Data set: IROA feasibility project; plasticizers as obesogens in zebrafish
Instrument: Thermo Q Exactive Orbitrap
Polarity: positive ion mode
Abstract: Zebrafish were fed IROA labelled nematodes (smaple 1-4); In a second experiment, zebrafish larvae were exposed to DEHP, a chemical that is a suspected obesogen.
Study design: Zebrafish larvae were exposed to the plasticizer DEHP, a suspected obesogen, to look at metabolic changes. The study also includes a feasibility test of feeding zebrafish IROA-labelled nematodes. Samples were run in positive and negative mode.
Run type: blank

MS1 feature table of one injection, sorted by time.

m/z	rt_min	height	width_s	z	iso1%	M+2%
330.204	16.98	8.1e4	43	-	-	-
721.573	16.98	9.3e4	21	-	-	-
90.526	16.98	7.4e4	15	-	-	-
353.218	16.98	7.1e4	22	-	-	-
82.945	16.98	5.2e4	31	-	-	-
81.520	16.98	4.6e4	3	-	-	-
196.864	16.98	4.2e4	26	-	-	-
397.237	16.99	1.9e4	8	-	-	-
927.262	16.99	1.7e4	15	-	-	-
699.594	16.99	1.2e5	24	-	-	-
206.893	16.99	4.4e4	26	-	-	-
999.284	16.99	3.3e4	20	-	-	-
102.128	16.99	2.9e4	25	-	-	-
778.232	16.99	2.6e4	5	1	49	-
249.184	16.99	2.6e4	2	-	-	-
102.066	16.99	2.5e4	23	-	-	-
312.192	16.99	2.4e4	14	-	-	-
356.279	16.99	1.9e4	2	-	-	-
852.252	16.99	1.8e4	18	-	-	-
850.252	17.00	3.1e4	5	-	-	-
747.609	17.00	1.8e4	5	-	-	-
158.964	17.00	4.8e4	43	-	-	-
182.984	17.00	3.6e4	27	-	-	-
102.068	17.00	2.8e4	28	-	-	-
243.941	17.00	1.6e4	21	-	-	-
256.299	17.01	3.5e4	3	-	-	-
145.076	17.01	2.1e4	17	-	-	-
115.086	17.02	1.0e5	1	-	-	-
86.060	17.02	9.6e4	1	-	-	-
142.098	17.02	7.8e4	3	-	-	-
129.066	17.02	6.1e4	13	-	-	-
119.081	17.02	4.6e4	3	-	-	-
139.097	17.02	4.3e4	16	-	-	-
70.065	17.02	2.9e4	2	-	-	-
127.086	17.02	9.3e4	2	-	-	-
141.079	17.02	7.0e4	3	-	-	-
76.039	17.02	5.5e4	2	-	-	-
164.081	17.02	4.9e4	2	-	-	-
162.102	17.02	3.1e4	14	-	-	-
137.071	17.02	2.0e4	3	-	-	-
165.077	17.02	1.4e5	3	-	-	-
114.068	17.02	1.1e5	2	-	-	-
97.052	17.02	1.1e5	2	-	-	-
146.071	17.02	7.4e4	5	-	-	-
169.084	17.02	6.8e4	2	-	-	-
72.068	17.02	5.6e4	3	-	-	-
181.084	17.02	4.0e4	1	-	-	-
114.078	17.02	3.7e4	3	-	-	-
75.055	17.02	3.4e4	2	-	-	-
216.122	17.02	3.2e4	3	-	-	-
218.103	17.02	2.9e4	1	-	-	-
201.100	17.02	2.8e4	2	-	-	-
205.108	17.02	2.6e4	1	-	-	-
118.050	17.02	2.5e4	1	-	-	-
139.086	17.02	2.4e4	17	-	-	-
241.119	17.02	2.2e4	1	-	-	-
103.050	17.03	4.3e4	21	-	-	-
116.037	17.03	3.5e4	1	-	-	-
164.106	17.03	2.9e4	2	-	-	-
186.076	17.03	2.6e4	2	-	-	-
127.074	17.03	2.3e4	4	-	-	-
91.042	17.03	1.9e4	2	-	-	-
177.077	17.03	1.4e5	3	-	-	-
100.052	17.03	1.3e5	4	-	-	-
135.066	17.03	1.2e5	3	-	-	-
150.090	17.03	1.0e5	3	-	-	-
139.074	17.03	9.8e4	4	-	-	-
150.102	17.03	9.8e4	3	-	-	-
188.092	17.03	7.9e4	4	-	-	-
127.082	17.03	3.4e4	3	-	-	-
190.085	17.03	3.3e4	2	-	-	-
212.092	17.03	3.1e4	2	-	-	-
228.123	17.03	1.6e4	1	-	-	-
214.108	17.04	5.2e4	4	-	-	-
119.048	17.04	4.4e4	2	-	-	-
82.065	17.04	3.5e4	2	-	-	-
190.117	17.04	3.3e4	5	-	-	-
199.085	17.04	1.4e5	4	-	-	-
112.050	17.04	1.0e5	4	-	-	-
181.108	17.04	6.5e4	3	-	-	-
187.098	17.04	5.3e4	4	-	-	-
174.152	17.04	4.0e4	1	-	-	-
139.061	17.04	3.4e4	2	-	-	-
84.081	17.04	6.1e4	4	-	-	-
183.063	17.04	4.0e4	2	-	-	-
233.126	17.04	3.7e4	3	-	-	-
164.094	17.04	3.6e4	5	-	-	-
154.061	17.05	3.9e4	2	-	-	-
118.040	17.05	1.6e4	3	-	-	-
137.094	17.05	8.2e4	9	-	-	-
116.070	17.05	4.1e4	2	-	-	-
90.055	17.05	3.6e4	1	-	-	-
158.058	17.05	3.5e4	2	-	-	-
119.060	17.06	9.0e4	22	-	-	-
127.050	17.06	3.7e4	2	-	-	-
194.116	17.06	1.3e5	5	-	-	-
225.098	17.06	1.1e5	5	-	-	-
141.066	17.06	6.8e4	5	-	-	-
83.040	17.06	5.4e4	7	-	-	-
248.113	17.07	8.0e4	5	-	-	-
139.069	17.07	7.8e4	5	-	-	-
97.059	17.07	4.1e4	4	-	-	-
85.053	17.07	1.0e5	7	-	-	-
137.058	17.07	6.6e4	4	-	-	-
133.102	17.07	4.5e4	2	-	-	-
104.037	17.08	1.3e5	4	-	-	-
150.098	17.08	8.7e4	5	-	-	-
120.067	17.08	8.5e4	4	-	-	-
127.063	17.08	5.0e4	2	-	-	-
154.086	17.08	3.8e4	3	-	-	-
168.089	17.08	9.6e4	6	-	-	-
244.138	17.09	9.7e4	6	-	-	-
133.022	17.09	4.5e4	4	-	-	-
95.064	17.09	2.1e4	2	-	-	-
94.078	17.10	2.1e4	1	-	-	-
120.020	17.10	2.1e4	4	-	-	-
81.065	17.10	1.2e5	2	-	-	-
176.170	17.10	4.5e4	1	-	-	-
179.158	17.10	3.5e4	1	-	-	-
83.081	17.10	2.1e4	2	-	-	-
83.036	17.10	1.7e4	2	-	-	-
149.033	17.11	8.7e4	4	-	-	-
94.028	17.11	3.7e4	2	-	-	-
204.115	17.11	2.8e4	3	-	-	-
70.053	17.11	2.1e4	4	-	-	-
99.051	17.12	1.3e5	4	-	-	-
134.060	17.12	1.0e5	7	-	-	-
178.112	17.12	5.1e4	1	-	-	-
179.155	17.12	4.5e4	2	-	-	-
86.060	17.12	1.6e4	1	-	-	-
166.108	17.12	1.2e5	5	-	-	-
107.089	17.12	8.3e4	3	-	-	-
176.166	17.12	6.7e4	2	-	-	-
191.112	17.12	5.5e4	1	-	-	-
167.150	17.12	1.8e4	3	-	-	-
95.024	17.12	4.4e4	3	-	-	-
126.102	17.12	2.1e4	1	-	-	-
161.024	17.13	6.6e4	1	-	-	-
161.135	17.13	1.1e5	2	-	-	-
123.115	17.13	1.1e5	3	-	-	-
80.049	17.13	8.8e4	2	-	-	-
94.076	17.13	5.9e4	3	-	-	-
163.082	17.13	3.5e4	2	-	-	-
81.041	17.13	1.1e5	1	-	-	-
176.093	17.13	9.5e4	5	-	-	-
107.054	17.13	7.8e4	2	-	-	-
150.098	17.13	5.7e4	3	-	-	-
107.033	17.14	5.9e4	1	-	-	-
179.030	17.14	3.5e4	3	-	-	-
161.139	17.14	9.8e4	1	-	-	-
125.034	17.14	7.1e4	6	-	-	-
117.032	17.14	1.7e4	1	-	-	-
207.087	17.14	1.2e5	7	-	-	-
176.044	17.14	5.7e4	3	-	-	-
81.026	17.15	1.2e5	3	-	-	-
81.065	17.15	7.2e4	1	-	-	-
118.052	17.15	4.1e4	18	-	-	-
120.021	17.15	3.8e4	4	-	-	-
172.152	17.15	3.6e4	4	-	-	-
178.108	17.15	6.0e4	2	-	-	-
93.032	17.15	3.9e4	2	-	-	-
83.040	17.15	1.6e4	6	-	-	-
95.050	17.16	1.1e5	11	-	-	-
126.043	17.16	2.6e4	5	-	-	-
80.033	17.16	8.9e4	9	-	-	-
214.089	17.16	3.8e4	4	-	-	-
149.128	17.17	1.2e5	1	-	-	-
176.165	17.17	4.8e4	2	-	-	-
106.040	17.18	1.6e4	2	-	-	-
149.036	17.18	9.2e4	4	-	-	-
81.027	17.18	5.8e4	2	-	-	-
107.033	17.18	3.0e4	1	-	-	-
175.098	17.19	1.1e5	5	-	-	-
109.065	17.19	4.2e4	1	-	-	-
176.167	17.19	4.1e4	2	-	-	-
123.115	17.19	9.5e4	6	-	-	-
172.152	17.20	2.7e4	1	-	-	-
120.090	17.21	4.1e4	7	-	-	-
151.082	17.21	3.3e4	4	-	-	-
109.059	17.21	1.8e4	4	-	-	-
163.089	17.22	9.2e4	9	-	-	-
137.086	17.22	7.0e4	8	-	-	-
125.085	17.22	3.2e4	4	-	-	-
161.025	17.23	9.4e4	6	-	-	-
123.044	17.25	7.0e4	4	-	-	-
93.032	17.25	2.5e4	1	-	-	-
96.056	17.25	2.2e4	1	-	-	-
111.075	17.27	2.8e4	10	-	-	-
161.139	17.28	5.1e4	3	-	-	-
123.117	17.28	3.8e4	2	-	-	-
94.078	17.28	3.6e4	1	-	-	-
120.092	17.28	2.0e4	2	-	-	-
135.123	17.28	9.0e4	3	-	-	-
85.019	17.28	4.4e4	2	-	-	-
120.021	17.28	3.2e4	6	-	-	-
94.048	17.29	7.4e4	3	-	-	-
85.059	17.29	3.1e4	1	-	-	-
135.120	17.30	1.2e5	3	-	-	-
161.136	17.30	5.1e4	2	-	-	-
134.915	17.31	2.0e4	3	-	-	-
